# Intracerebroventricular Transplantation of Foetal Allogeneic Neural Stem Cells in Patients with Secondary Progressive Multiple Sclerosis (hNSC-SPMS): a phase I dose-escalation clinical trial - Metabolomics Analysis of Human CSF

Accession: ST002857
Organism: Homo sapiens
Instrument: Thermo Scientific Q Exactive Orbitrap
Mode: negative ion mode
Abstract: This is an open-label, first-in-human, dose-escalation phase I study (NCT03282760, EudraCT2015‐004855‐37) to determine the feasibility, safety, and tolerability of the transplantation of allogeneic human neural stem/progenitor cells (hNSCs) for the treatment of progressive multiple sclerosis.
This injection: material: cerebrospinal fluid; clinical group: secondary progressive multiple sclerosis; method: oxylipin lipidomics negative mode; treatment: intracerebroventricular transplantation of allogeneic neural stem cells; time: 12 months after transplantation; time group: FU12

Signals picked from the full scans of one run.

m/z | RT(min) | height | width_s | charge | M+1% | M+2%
173.081 | 5.26 | 2.9e4 | 24 | - | - | -
300.025 | 5.27 | 2.3e5 | 5 | - | - | -
519.104 | 5.27 | 1.1e5 | 2 | - | - | -
395.247 | 5.27 | 8.7e4 | 1 | - | - | -
223.677 | 5.29 | 2.4e5 | 3 | - | - | -
639.182 | 5.29 | 1.4e5 | 3 | - | - | -
140.070 | 5.29 | 1.3e5 | 3 | - | - | -
165.261 | 5.29 | 3.2e5 | 2 | - | - | -
239.670 | 5.29 | 2.7e5 | 2 | - | - | -
150.988 | 5.29 | 2.4e5 | 2 | - | - | -
321.210 | 5.29 | 2.2e5 | 3 | - | - | -
301.041 | 5.29 | 2.0e5 | 3 | - | - | -
167.019 | 5.29 | 1.6e5 | 3 | - | - | -
164.820 | 5.29 | 1.5e5 | 3 | - | - | -
159.975 | 5.29 | 1.3e5 | 4 | - | - | -
282.994 | 5.29 | 1.3e5 | 4 | - | - | -
171.027 | 5.29 | 9.2e4 | 4 | - | - | -
136.047 | 5.30 | 3.3e5 | 3 | - | - | -
164.818 | 5.30 | 2.8e5 | 2 | - | - | -
224.672 | 5.30 | 2.3e5 | 3 | - | - | -
240.665 | 5.30 | 2.0e5 | 3 | - | - | -
221.049 | 5.30 | 1.6e5 | 3 | - | - | -
133.068 | 5.30 | 1.2e5 | 3 | - | - | -
129.055 | 5.30 | 1.1e5 | 3 | - | - | -
127.050 | 5.30 | 1.0e5 | 5 | - | - | -
118.961 | 5.30 | 1.0e5 | 3 | - | - | -
106.040 | 5.30 | 7.5e4 | 4 | - | - | -
145.049 | 5.30 | 6.3e4 | 3 | - | - | -
576.108 | 5.31 | 2.3e5 | 3 | - | - | -
287.062 | 5.31 | 1.4e5 | 3 | - | - | -
388.061 | 5.31 | 2.4e5 | 2 | - | - | -
449.312 | 5.31 | 2.3e5 | 1 | - | - | -
553.109 | 5.31 | 2.0e5 | 2 | 1 | 54 | -
627.166 | 5.31 | 1.4e5 | 4 | - | - | -
511.062 | 5.31 | 1.0e5 | 2 | - | - | -
598.130 | 5.31 | 1.0e5 | 4 | - | - | -
387.097 | 5.31 | 9.8e4 | 3 | - | - | -
326.187 | 5.32 | 8.9e4 | 4 | - | - | -
391.019 | 5.32 | 1.6e5 | 3 | - | - | -
127.037 | 5.33 | 5.0e4 | 3 | - | - | -
658.158 | 5.33 | 4.7e4 | 3 | - | - | -
117.927 | 5.33 | 8.6e4 | 7 | - | - | -
248.960 | 5.33 | 6.9e4 | 17 | - | - | -
731.178 | 5.33 | 4.9e4 | 3 | - | - | -
157.097 | 5.33 | 4.0e4 | 5 | - | - | -
635.060 | 5.33 | 2.6e4 | 2 | - | - | -
567.089 | 5.34 | 2.4e5 | 5 | 1 | 41 | -
495.049 | 5.34 | 1.1e5 | 3 | - | - | -
595.101 | 5.34 | 1.1e5 | 2 | 1 | 52 | -
340.204 | 5.34 | 7.2e4 | 5 | - | - | -
126.055 | 5.34 | 5.4e4 | 18 | - | - | -
162.892 | 5.34 | 4.7e4 | 17 | - | - | -
651.087 | 5.34 | 4.2e4 | 2 | - | - | -
733.066 | 5.34 | 3.8e4 | 2 | - | - | -
149.071 | 5.34 | 3.8e4 | 9 | - | - | -
173.117 | 5.34 | 3.5e4 | 4 | - | - | -
155.082 | 5.34 | 3.5e4 | 12 | - | - | -
164.082 | 5.34 | 3.4e4 | 7 | - | - | -
189.007 | 5.34 | 6.4e4 | 15 | - | - | -
120.055 | 5.34 | 5.6e4 | 16 | - | - | -
437.079 | 5.34 | 5.5e4 | 4 | - | - | -
649.089 | 5.34 | 5.5e4 | 2 | - | - | -
419.051 | 5.34 | 5.3e4 | 2 | - | - | -
465.111 | 5.34 | 4.6e4 | 2 | - | - | -
425.053 | 5.34 | 4.1e4 | 3 | - | - | -
311.099 | 5.34 | 3.5e4 | 3 | - | - | -
606.378 | 5.34 | 3.5e4 | 3 | - | - | -
148.819 | 5.34 | 2.4e4 | 2 | - | - | -
300.025 | 5.35 | 3.1e5 | 3 | - | - | -
433.011 | 5.35 | 1.4e5 | 2 | - | - | -
730.179 | 5.35 | 4.8e4 | 11 | - | - | -
743.141 | 5.35 | 4.3e4 | 2 | - | - | -
181.098 | 5.35 | 3.5e4 | 5 | - | - | -
379.269 | 5.35 | 3.4e4 | 15 | - | - | -
102.955 | 5.35 | 3.0e4 | 17 | - | - | -
183.113 | 5.35 | 2.3e4 | 2 | - | - | -
301.023 | 5.35 | 2.0e5 | 4 | - | - | -
657.159 | 5.35 | 6.1e4 | 12 | - | - | -
146.982 | 5.35 | 4.5e4 | 4 | - | - | -
138.055 | 5.35 | 3.2e4 | 4 | - | - | -
144.066 | 5.35 | 2.7e4 | 3 | - | - | -
103.039 | 5.36 | 8.6e4 | 18 | - | - | -
317.106 | 5.36 | 5.9e4 | 5 | - | - | -
109.039 | 5.36 | 5.9e4 | 17 | - | - | -
431.033 | 5.37 | 1.8e5 | 7 | 1 | 32 | -
729.179 | 5.37 | 6.4e4 | 17 | - | - | -
557.059 | 5.37 | 4.6e4 | 3 | 1 | 45 | 74
269.151 | 5.37 | 3.5e4 | 2 | - | - | -
600.114 | 5.37 | 4.4e4 | 1 | - | - | -
156.894 | 5.37 | 2.8e4 | 16 | - | - | -
192.928 | 5.37 | 2.6e4 | 15 | - | - | -
161.045 | 5.37 | 2.2e4 | 14 | - | - | -
203.060 | 5.37 | 2.2e4 | 7 | - | - | -
141.066 | 5.38 | 2.8e4 | 17 | - | - | -
178.098 | 5.38 | 2.8e4 | 16 | - | - | -
601.112 | 5.38 | 3.1e4 | 2 | - | - | -
108.044 | 5.38 | 2.5e4 | 15 | - | - | -
212.129 | 5.38 | 2.1e4 | 5 | - | - | -
535.098 | 5.39 | 6.2e4 | 2 | 1 | 35 | 32
660.028 | 5.39 | 3.8e4 | 6 | - | - | -
393.172 | 5.39 | 2.9e4 | 10 | - | - | -
125.034 | 5.39 | 2.8e4 | 16 | - | - | -
304.964 | 5.39 | 2.4e4 | 2 | - | - | -
616.104 | 5.39 | 2.2e4 | 3 | 1 | 61 | -
509.064 | 5.39 | 2.9e5 | 3 | 1 | 32 | 23
589.087 | 5.39 | 1.6e5 | 3 | 1 | 51 | 67
391.019 | 5.39 | 1.5e5 | 3 | 1 | 24 | 21
531.046 | 5.39 | 1.3e5 | 3 | 1 | 43 | 26
553.109 | 5.39 | 9.5e4 | 3 | - | - | -
433.066 | 5.39 | 7.8e4 | 2 | 1 | 31 | -
437.025 | 5.39 | 6.0e4 | 2 | - | - | -
554.110 | 5.39 | 5.6e4 | 2 | - | - | -
643.141 | 5.39 | 4.3e4 | 3 | 1 | 48 | 53
318.980 | 5.39 | 4.2e4 | 2 | - | - | -
453.163 | 5.39 | 3.8e4 | 3 | 1 | 37 | -
527.020 | 5.39 | 3.6e4 | 3 | 1 | 48 | 36
661.026 | 5.39 | 3.5e4 | 4 | - | - | -
555.107 | 5.39 | 3.4e4 | 3 | - | - | -
576.997 | 5.39 | 3.3e4 | 2 | 1 | 60 | -
703.024 | 5.39 | 3.1e4 | 2 | - | - | -
216.124 | 5.39 | 2.7e4 | 13 | - | - | -
525.078 | 5.39 | 2.6e4 | 3 | - | - | -
361.027 | 5.39 | 2.5e4 | 2 | - | - | -
657.020 | 5.39 | 2.3e4 | 3 | - | - | -
259.119 | 5.39 | 2.1e4 | 2 | - | - | -
667.048 | 5.40 | 3.0e5 | 3 | 1 | 53 | 38
418.959 | 5.40 | 1.8e5 | 3 | 1 | 34 | 24
713.053 | 5.40 | 1.1e5 | 3 | 1 | 50 | 41
689.093 | 5.40 | 9.9e4 | 3 | 1 | 55 | 37
759.043 | 5.40 | 8.6e4 | 3 | 1 | 57 | 57
238.677 | 5.40 | 6.8e4 | 2 | - | - | -
662.056 | 5.40 | 6.1e4 | 3 | 1 | 45 | 40
467.052 | 5.40 | 5.5e4 | 2 | - | - | -
735.036 | 5.40 | 4.8e4 | 2 | 1 | 67 | 45
164.820 | 5.40 | 2.4e4 | 2 | - | - | -
683.092 | 5.40 | 2.1e4 | 3 | - | - | -
689.030 | 5.41 | 3.0e4 | 3 | 1 | 44 | -
499.090 | 5.41 | 7.1e4 | 13 | - | - | -
497.093 | 5.42 | 1.2e5 | 13 | - | - | -
123.055 | 5.42 | 3.8e4 | 17 | - | - | -
659.082 | 5.42 | 2.6e4 | 3 | - | - | -
125.071 | 5.42 | 2.5e4 | 7 | - | - | -
153.102 | 5.42 | 2.1e4 | 16 | - | - | -
439.283 | 5.42 | 5.8e4 | 2 | 1 | 20 | 28
271.228 | 5.43 | 1.3e5 | 3 | 1 | 16 | -
569.067 | 5.43 | 3.6e4 | 4 | - | - | -
471.380 | 5.43 | 2.2e4 | 2 | - | - | -
649.089 | 5.44 | 1.3e5 | 3 | 1 | 49 | 64
451.023 | 5.44 | 1.1e5 | 3 | 1 | 35 | 22
591.050 | 5.44 | 4.6e4 | 4 | 1 | 49 | 33
773.095 | 5.44 | 2.8e4 | 3 | - | - | -
433.011 | 5.44 | 1.6e5 | 3 | 1 | 37 | 26
505.051 | 5.44 | 5.8e4 | 3 | 1 | 38 | 27
774.096 | 5.44 | 2.3e4 | 3 | 1 | 74 | -
595.102 | 5.45 | 2.3e5 | 3 | 1 | 50 | 36
493.070 | 5.45 | 1.1e5 | 5 | 1 | 36 | 25
369.301 | 5.45 | 3.3e4 | 2 | - | - | -
537.114 | 5.45 | 3.3e4 | 2 | 1 | 51 | -
121.028 | 5.46 | 3.6e4 | 18 | - | - | -
659.402 | 5.46 | 3.2e4 | 3 | 1 | 51 | -
573.090 | 5.46 | 3.1e4 | 5 | 1 | 58 | 93
227.201 | 5.46 | 1.2e5 | 3 | 1 | 14 | -
295.189 | 5.46 | 5.0e4 | 3 | - | - | -
489.278 | 5.46 | 3.3e4 | 3 | - | - | -
544.324 | 5.46 | 2.8e4 | 2 | - | - | -
223.376 | 5.47 | 4.5e4 | 3 | - | - | -
239.445 | 5.47 | 3.9e4 | 3 | - | - | -
222.684 | 5.47 | 2.4e4 | 2 | - | - | -
490.996 | 5.48 | 1.7e5 | 3 | 1 | 41 | 30
739.088 | 5.48 | 1.4e5 | 3 | 1 | 60 | 44
717.105 | 5.48 | 9.6e4 | 3 | 1 | 68 | 50
734.096 | 5.48 | 7.6e4 | 3 | 1 | 61 | 43
761.133 | 5.48 | 3.9e4 | 3 | - | - | -
755.133 | 5.48 | 3.1e4 | 3 | - | - | -
763.131 | 5.48 | 2.1e4 | 2 | - | - | -
785.092 | 5.48 | 2.1e4 | 2 | - | - | -
721.129 | 5.49 | 1.9e5 | 3 | 1 | 65 | 69
649.035 | 5.49 | 7.9e4 | 3 | 1 | 57 | 32
159.008 | 5.49 | 4.9e4 | 3 | - | - | -
233.028 | 5.49 | 4.8e4 | 2 | - | - | -
641.107 | 5.49 | 4.0e4 | 4 | 1 | 50 | 33
307.047 | 5.49 | 4.0e4 | 3 | - | - | -
748.148 | 5.49 | 2.3e4 | 3 | 1 | 66 | 58
597.081 | 5.49 | 3.9e4 | 3 | - | - | -
568.362 | 5.50 | 6.2e4 | 2 | 1 | 25 | -
433.332 | 5.50 | 3.2e4 | 3 | - | - | -
685.418 | 5.50 | 3.2e4 | 3 | - | - | -
374.063 | 5.51 | 5.8e4 | 6 | - | - | -
691.428 | 5.51 | 5.1e4 | 4 | 1 | 51 | -
269.034 | 5.51 | 2.2e4 | 7 | - | - | -
327.233 | 5.51 | 1.2e5 | 2 | 1 | 22 | -
659.027 | 5.51 | 9.4e4 | 3 | 1 | 52 | 41
731.067 | 5.51 | 7.7e4 | 4 | 1 | 67 | 41
585.510 | 5.52 | 4.3e4 | 2 | 1 | 33 | -
299.259 | 5.52 | 3.0e4 | 4 | - | - | -
643.086 | 5.52 | 3.0e4 | 2 | 1 | 61 | 34
256.236 | 5.53 | 5.7e4 | 3 | - | - | -
323.221 | 5.53 | 5.5e4 | 3 | - | - | -
613.542 | 5.53 | 2.2e4 | 2 | - | - | -
297.244 | 5.54 | 8.8e4 | 5 | 1 | 26 | -
655.069 | 5.54 | 4.8e4 | 2 | - | - | -
659.081 | 5.54 | 4.0e4 | 2 | 1 | 63 | -
656.069 | 5.54 | 3.3e4 | 2 | 1 | 51 | -
583.028 | 5.54 | 2.5e4 | 3 | - | - | -
613.076 | 5.55 | 2.9e5 | 2 | 1 | 50 | 36
649.055 | 5.55 | 5.5e4 | 2 | - | - | -
651.052 | 5.55 | 4.2e4 | 2 | - | - | -
433.030 | 5.55 | 3.7e4 | 8 | - | - | -
302.023 | 5.55 | 3.5e4 | 3 | - | - | -
717.444 | 5.55 | 2.9e4 | 6 | - | - | -
343.053 | 5.55 | 2.9e4 | 8 | - | - | -
498.093 | 5.55 | 5.0e4 | 14 | - | - | -
375.060 | 5.55 | 2.1e4 | 5 | - | - | -
151.050 | 5.56 | 4.4e4 | 17 | - | - | -
490.996 | 5.57 | 3.1e5 | 3 | 1 | 46 | 28
739.088 | 5.57 | 2.2e5 | 2 | 1 | 59 | 37
557.060 | 5.57 | 1.9e5 | 3 | 1 | 47 | 59
734.096 | 5.57 | 1.5e5 | 2 | 1 | 65 | 54
113.071 | 5.57 | 1.3e5 | 3 | - | - | -
785.093 | 5.57 | 9.8e4 | 2 | 1 | 57 | 52
649.036 | 5.57 | 7.9e4 | 1 | 1 | 63 | -
723.128 | 5.57 | 7.9e4 | 3 | 1 | 55 | 33
755.133 | 5.57 | 6.6e4 | 2 | - | - | -
641.108 | 5.57 | 6.1e4 | 2 | 1 | 40 | 44
163.061 | 5.57 | 4.9e4 | 2 | - | - | -
759.115 | 5.57 | 4.6e4 | 2 | 1 | 77 | -
627.056 | 5.57 | 3.4e4 | 3 | - | - | -
740.122 | 5.57 | 3.3e4 | 2 | - | - | -
747.119 | 5.57 | 2.8e4 | 1 | - | - | -
748.147 | 5.57 | 2.7e4 | 2 | - | - | -
654.089 | 5.57 | 2.5e4 | 1 | - | - | -
628.056 | 5.57 | 2.3e4 | 3 | - | - | -
757.129 | 5.57 | 2.3e4 | 2 | - | - | -
749.149 | 5.57 | 2.3e4 | 1 | 1 | 73 | -
388.098 | 5.57 | 2.2e4 | 4 | - | - | -
457.317 | 5.58 | 7.4e4 | 3 | - | - | -
775.147 | 5.58 | 7.3e4 | 2 | 1 | 48 | 42
611.115 | 5.58 | 6.3e4 | 4 | 1 | 53 | 32
775.185 | 5.58 | 3.0e4 | 3 | 1 | 74 | -
589.071 | 5.58 | 2.7e4 | 1 | - | - | -
565.017 | 5.58 | 2.6e4 | 3 | 1 | 50 | -
770.134 | 5.58 | 2.6e4 | 2 | - | - | -
355.322 | 5.58 | 8.3e4 | 3 | 1 | 25 | -
657.047 | 5.59 | 9.1e4 | 3 | 1 | 61 | 37
160.973 | 5.59 | 2.6e4 | 4 | - | - | -
132.922 | 5.59 | 2.1e4 | 10 | - | - | -
625.130 | 5.59 | 2.1e4 | 3 | - | - | -
313.165 | 5.59 | 2.1e4 | 8 | - | - | -
493.070 | 5.60 | 3.2e5 | 2 | 1 | 37 | 22
139.006 | 5.60 | 8.2e4 | 3 | - | - | -
463.234 | 5.60 | 6.2e4 | 16 | - | - | -
667.533 | 5.60 | 6.1e4 | 2 | 1 | 51 | -
421.030 | 5.60 | 5.8e4 | 1 | - | - | -
185.118 | 5.60 | 4.5e4 | 11 | - | - | -
474.192 | 5.60 | 3.8e4 | 2 | - | - | -
475.160 | 5.60 | 3.7e4 | 2 | - | - | -
351.252 | 5.60 | 3.6e4 | 2 | - | - | -
159.065 | 5.60 | 3.1e4 | 3 | - | - | -
472.161 | 5.60 | 2.9e4 | 2 | - | - | -
167.082 | 5.60 | 2.5e4 | 16 | - | - | -
613.542 | 5.60 | 2.3e4 | 2 | - | - | -
473.282 | 5.60 | 2.9e5 | 3 | 1 | 41 | -
537.114 | 5.60 | 2.3e5 | 3 | 1 | 45 | 32
375.024 | 5.60 | 1.9e5 | 3 | 1 | 26 | 21
509.010 | 5.60 | 1.1e5 | 3 | 1 | 47 | 34
407.265 | 5.60 | 7.8e4 | 2 | - | - | -
429.195 | 5.60 | 6.9e4 | 2 | - | - | -
573.090 | 5.60 | 6.7e4 | 2 | 1 | 50 | -
171.102 | 5.60 | 6.6e4 | 3 | - | - | -
727.086 | 5.60 | 5.6e4 | 1 | - | - | -
627.146 | 5.60 | 5.2e4 | 2 | 1 | 47 | -
418.959 | 5.60 | 4.6e4 | 3 | - | - | -
213.149 | 5.60 | 4.2e4 | 11 | - | - | -
504.151 | 5.60 | 4.1e4 | 2 | - | - | -
257.176 | 5.60 | 3.7e4 | 2 | - | - | -
199.133 | 5.60 | 3.7e4 | 13 | - | - | -
187.133 | 5.60 | 2.1e4 | 15 | - | - | -
469.161 | 5.60 | 2.1e4 | 2 | - | - | -
584.118 | 5.60 | 2.0e4 | 4 | - | - | -
112.984 | 5.61 | 3.0e5 | 6 | - | - | -
303.233 | 5.61 | 1.1e5 | 2 | - | - | -
269.212 | 5.61 | 1.1e5 | 19 | - | - | -
725.087 | 5.61 | 9.2e4 | 2 | - | - | -
283.264 | 5.62 | 3.1e5 | 3 | 1 | 25 | -
253.217 | 5.62 | 1.7e5 | 2 | - | - | -
312.172 | 5.62 | 8.4e4 | 6 | - | - | -
323.221 | 5.62 | 7.1e4 | 5 | - | - | -
393.070 | 5.62 | 1.9e5 | 2 | - | - | -
375.059 | 5.62 | 1.8e5 | 1 | - | - | -
653.090 | 5.62 | 1.8e5 | 2 | - | - | -
208.976 | 5.62 | 1.4e5 | 3 | - | - | -
460.847 | 5.62 | 1.3e5 | 3 | - | - | -
302.985 | 5.62 | 1.1e5 | 3 | - | - | -
378.276 | 5.62 | 1.0e5 | 3 | - | - | -
345.032 | 5.62 | 7.2e4 | 2 | - | - | -
143.045 | 5.62 | 6.8e4 | 9 | - | - | -
301.023 | 5.63 | 3.4e5 | 3 | - | - | -
339.002 | 5.63 | 2.9e5 | 3 | - | - | -
281.016 | 5.63 | 2.8e5 | 2 | - | - | -
461.392 | 5.63 | 2.4e5 | 3 | - | - | -
115.405 | 5.63 | 2.1e5 | 3 | - | - | -
120.825 | 5.63 | 2.0e5 | 3 | - | - | -
120.959 | 5.63 | 9.4e4 | 3 | - | - | -
419.052 | 5.63 | 8.9e4 | 3 | - | - | -
241.217 | 5.63 | 8.1e4 | 2 | - | - | -
339.989 | 5.63 | 7.6e4 | 2 | - | - | -
565.165 | 5.63 | 3.4e5 | 4 | 1 | 49 | -
537.133 | 5.63 | 1.6e5 | 4 | - | - | -
460.832 | 5.63 | 1.3e5 | 3 | - | - | -
579.180 | 5.63 | 1.2e5 | 3 | - | - | -
538.131 | 5.63 | 1.0e5 | 3 | - | - | -
283.994 | 5.63 | 8.2e4 | 3 | - | - | -
191.019 | 5.63 | 8.0e4 | 23 | - | - | -
284.974 | 5.63 | 7.5e4 | 3 | - | - | -
301.006 | 5.63 | 6.8e4 | 3 | - | - | -
549.131 | 5.64 | 2.4e5 | 3 | 1 | 50 | -
633.057 | 5.64 | 2.4e5 | 2 | 1 | 55 | 62
431.123 | 5.64 | 2.3e5 | 3 | 1 | 43 | -
639.127 | 5.64 | 2.2e5 | 2 | - | - | -
560.149 | 5.64 | 1.3e5 | 2 | - | - | -
643.086 | 5.64 | 1.1e5 | 2 | - | - | -
355.033 | 5.64 | 9.8e4 | 3 | - | - | -
529.104 | 5.64 | 2.1e5 | 3 | - | - | -
554.144 | 5.64 | 2.0e5 | 3 | - | - | -
355.020 | 5.64 | 9.3e4 | 1 | - | - | -
120.942 | 5.64 | 7.1e4 | 3 | - | - | -
129.054 | 5.65 | 6.2e4 | 2 | - | - | -
449.044 | 5.65 | 1.7e5 | 4 | 1 | 41 | -
525.076 | 5.65 | 1.5e5 | 2 | - | - | -
491.090 | 5.65 | 1.1e5 | 2 | - | - | -
134.893 | 5.65 | 7.2e4 | 3 | - | - | -
489.279 | 5.65 | 5.8e4 | 2 | - | - | -
537.077 | 5.67 | 6.9e4 | 2 | - | - | -
367.264 | 5.67 | 7.9e4 | 2 | - | - | -
725.087 | 5.68 | 2.1e5 | 2 | 1 | 60 | 83
164.820 | 5.69 | 2.2e5 | 2 | - | - | -
312.505 | 5.69 | 2.0e5 | 2 | - | - | -
509.010 | 5.69 | 1.3e5 | 2 | 1 | 50 | -
227.022 | 5.69 | 6.7e4 | 2 | - | - | -
313.502 | 5.69 | 5.5e4 | 2 | - | - | -
296.517 | 5.69 | 2.6e4 | 3 | - | - | -
359.084 | 5.69 | 3.4e5 | 2 | 1 | 20 | 19
315.057 | 5.69 | 3.3e5 | 2 | 1 | 19 | -
433.103 | 5.69 | 2.7e5 | 2 | 1 | 39 | 25
300.043 | 5.69 | 2.5e5 | 2 | - | - | -
377.273 | 5.69 | 2.5e5 | 5 | - | - | -
707.076 | 5.69 | 2.1e5 | 2 | 1 | 50 | 64
167.019 | 5.69 | 2.0e5 | 2 | - | - | -
285.065 | 5.69 | 2.0e5 | 2 | - | - | -
672.149 | 5.69 | 2.0e5 | 2 | 1 | 52 | -
136.047 | 5.69 | 1.9e5 | 2 | - | - | -
581.050 | 5.69 | 1.6e5 | 2 | 1 | 51 | 34
210.066 | 5.69 | 1.4e5 | 2 | - | - | -
211.046 | 5.69 | 1.4e5 | 2 | - | - | -
717.106 | 5.69 | 1.2e5 | 2 | 1 | 37 | -
490.998 | 5.69 | 1.1e5 | 2 | - | - | -
710.076 | 5.69 | 1.0e5 | 2 | - | - | -
150.988 | 5.69 | 1.0e5 | 1 | - | - | -
133.068 | 5.69 | 9.9e4 | 2 | - | - | -
301.041 | 5.69 | 9.4e4 | 2 | - | - | -
734.096 | 5.69 | 9.2e4 | 2 | 1 | 45 | -
243.053 | 5.69 | 9.1e4 | 2 | - | - | -
169.034 | 5.69 | 8.0e4 | 2 | - | - | -
241.039 | 5.69 | 7.4e4 | 2 | - | - | -
697.171 | 5.69 | 5.7e4 | 2 | - | - | -
761.133 | 5.69 | 5.1e4 | 2 | - | - | -
206.996 | 5.69 | 5.0e4 | 3 | - | - | -
117.927 | 5.69 | 4.9e4 | 3 | - | - | -
379.269 | 5.69 | 4.8e4 | 3 | - | - | -
343.053 | 5.69 | 4.1e4 | 2 | - | - | -
565.017 | 5.69 | 4.0e4 | 2 | - | - | -
162.893 | 5.69 | 3.9e4 | 2 | - | - | -
118.961 | 5.69 | 3.7e4 | 2 | - | - | -
101.932 | 5.69 | 3.0e4 | 2 | - | - | -
313.657 | 5.70 | 2.8e5 | 3 | 1 | 21 | -
165.261 | 5.70 | 2.8e5 | 2 | 1 | 14 | -
699.186 | 5.70 | 2.6e5 | 3 | 1 | 61 | 49
225.007 | 5.70 | 1.8e5 | 2 | - | - | -
357.014 | 5.70 | 1.8e5 | 1 | - | - | -
499.365 | 5.70 | 1.2e5 | 1 | - | - | -
375.025 | 5.70 | 1.2e5 | 2 | - | - | -
239.446 | 5.70 | 9.4e4 | 3 | - | - | -
301.005 | 5.70 | 8.6e4 | 3 | - | - | -
223.376 | 5.70 | 8.3e4 | 3 | - | - | -
583.027 | 5.70 | 5.7e4 | 3 | - | - | -
222.683 | 5.70 | 5.1e4 | 2 | - | - | -
297.582 | 5.70 | 5.1e4 | 3 | - | - | -
432.032 | 5.70 | 5.0e4 | 5 | - | - | -
313.495 | 5.70 | 4.5e4 | 3 | - | - | -
653.403 | 5.70 | 4.3e4 | 3 | - | - | -
283.086 | 5.70 | 6.6e4 | 2 | - | - | -
656.911 | 5.70 | 5.2e4 | 3 | - | - | -
296.511 | 5.70 | 3.2e4 | 3 | - | - | -
164.817 | 5.71 | 1.6e5 | 3 | - | - | -
312.497 | 5.71 | 1.6e5 | 2 | - | - | -
745.117 | 5.71 | 7.1e4 | 5 | 1 | 65 | 73
238.671 | 5.71 | 4.9e4 | 3 | - | - | -
318.072 | 5.71 | 2.7e4 | 2 | - | - | -
674.148 | 5.71 | 5.1e4 | 3 | - | - | -
140.070 | 5.73 | 1.3e5 | 3 | - | - | -
